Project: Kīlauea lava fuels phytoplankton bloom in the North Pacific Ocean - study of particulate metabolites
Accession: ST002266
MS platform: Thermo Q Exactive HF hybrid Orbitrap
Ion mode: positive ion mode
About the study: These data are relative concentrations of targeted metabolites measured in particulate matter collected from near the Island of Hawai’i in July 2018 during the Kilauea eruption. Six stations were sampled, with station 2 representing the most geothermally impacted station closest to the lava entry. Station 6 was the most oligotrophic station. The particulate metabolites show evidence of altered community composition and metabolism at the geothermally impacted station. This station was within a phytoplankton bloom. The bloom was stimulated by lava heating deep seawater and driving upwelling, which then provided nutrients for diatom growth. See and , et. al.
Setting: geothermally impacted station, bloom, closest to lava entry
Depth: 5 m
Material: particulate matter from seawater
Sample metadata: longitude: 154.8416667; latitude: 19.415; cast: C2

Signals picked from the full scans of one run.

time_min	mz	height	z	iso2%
4.24	102.5328	1.7e5	-	-
4.24	349.2232	9.4e4	-	-
4.24	260.0012	2.1e5	-	-
4.24	181.9882	5.8e4	-	-
4.25	123.0457	6.8e4	-	-
4.25	113.0170	5.9e4	-	-
4.25	100.5104	4.3e4	-	-
4.25	231.5669	8.9e4	-	-
4.26	405.1349	2.9e5	1	-
4.26	252.0801	2.4e5	-	-
4.26	382.1496	2.2e5	-	-
4.26	174.9945	1.6e5	-	-
4.26	467.1055	9.3e4	-	-
4.26	382.1560	7.5e4	-	-
4.26	324.1845	6.0e4	-	-
4.26	132.5313	5.5e4	-	-
4.26	377.1454	1.8e5	1	-
4.27	213.9829	3.5e5	-	-
4.27	233.9666	4.9e4	-	-
4.27	188.5634	2.0e5	-	-
4.27	101.9846	9.8e4	-	-
4.27	192.0957	3.7e4	-	-
4.28	198.0009	6.7e4	-	-
4.28	156.9906	2.6e5	-	-
4.28	216.0963	1.2e5	-	-
4.28	217.1070	4.4e4	-	-
4.28	126.0055	4.2e4	-	-
4.28	110.0548	3.9e4	-	-
4.29	145.4331	2.5e5	-	-
4.29	108.0578	9.8e4	-	-
4.29	171.1015	7.3e4	-	-
4.29	146.8487	6.0e4	-	-
4.29	329.0396	4.2e4	-	-
4.29	146.9655	1.8e5	-	-
4.29	129.9587	6.4e4	-	-
4.29	170.4693	6.2e4	-	-
4.29	149.9612	5.8e4	-	-
4.29	192.1383	4.8e4	-	-
4.29	111.0235	4.2e4	-	-
4.30	144.5324	4.0e5	-	-
4.30	145.4338	3.9e5	-	-
4.30	222.5898	2.1e5	-	-
4.30	233.9148	2.0e5	-	-
4.30	131.9618	1.7e5	-	-
4.30	147.4408	1.7e5	-	-
4.30	146.5211	1.7e5	-	-
4.30	160.9960	1.7e5	-	-
4.30	99.0141	8.6e4	-	-
4.30	146.9614	8.4e4	-	-
4.30	119.0857	7.4e4	-	-
4.30	158.9977	3.0e5	-	-
4.30	146.9949	1.9e5	-	-
4.30	191.9779	1.7e5	-	-
4.30	235.9130	1.4e5	-	-
4.30	148.9531	8.7e4	-	-
4.30	146.8488	7.5e4	-	-
4.30	230.1399	5.4e4	-	-
4.30	122.9634	4.7e4	-	-
4.30	131.9569	4.7e4	-	-
4.30	179.1066	4.1e4	-	-
4.31	146.8863	1.2e5	-	-
4.31	255.9441	9.9e4	-	-
4.31	133.9600	7.4e4	-	-
4.31	187.0039	6.1e4	-	-
4.31	185.1171	5.7e4	-	-
4.31	120.9822	5.0e4	-	-
4.31	96.9613	4.0e4	-	-
4.31	151.0756	3.7e4	-	-
4.31	189.9798	3.5e5	-	-
4.31	137.9875	2.9e5	-	-
4.31	124.0413	2.4e5	-	-
4.31	111.5221	8.0e4	-	-
4.31	147.0731	6.7e4	-	-
4.31	98.0140	5.7e4	-	-
4.31	135.9922	4.7e4	-	-
4.31	140.0683	4.0e4	-	-
4.31	131.0114	3.8e4	-	-
4.31	207.9854	3.7e4	-	-
4.32	132.0037	8.9e4	-	-
4.32	550.2950	7.5e4	-	-
4.32	113.5176	5.8e4	-	-
4.32	146.8146	5.3e4	-	-
4.32	302.9141	5.1e4	-	-
4.32	112.5198	4.7e4	-	-
4.33	176.0134	3.2e5	-	-
4.33	147.4413	1.2e5	-	-
4.33	168.9606	9.7e4	-	-
4.33	169.9976	6.4e4	-	-
4.33	171.1379	4.6e4	-	-
4.33	149.0233	4.5e5	-	-
4.33	222.5912	1.6e5	-	-
4.33	184.0029	1.4e5	-	-
4.33	141.9834	1.1e5	-	-
4.33	98.9951	9.7e4	-	-
4.33	144.8538	8.2e4	-	-
4.33	117.9547	5.1e4	-	-
4.33	143.0703	4.7e4	-	-
4.33	185.1536	3.9e4	-	-
4.34	185.0234	2.6e5	-	-
4.34	104.0710	7.1e4	-	-
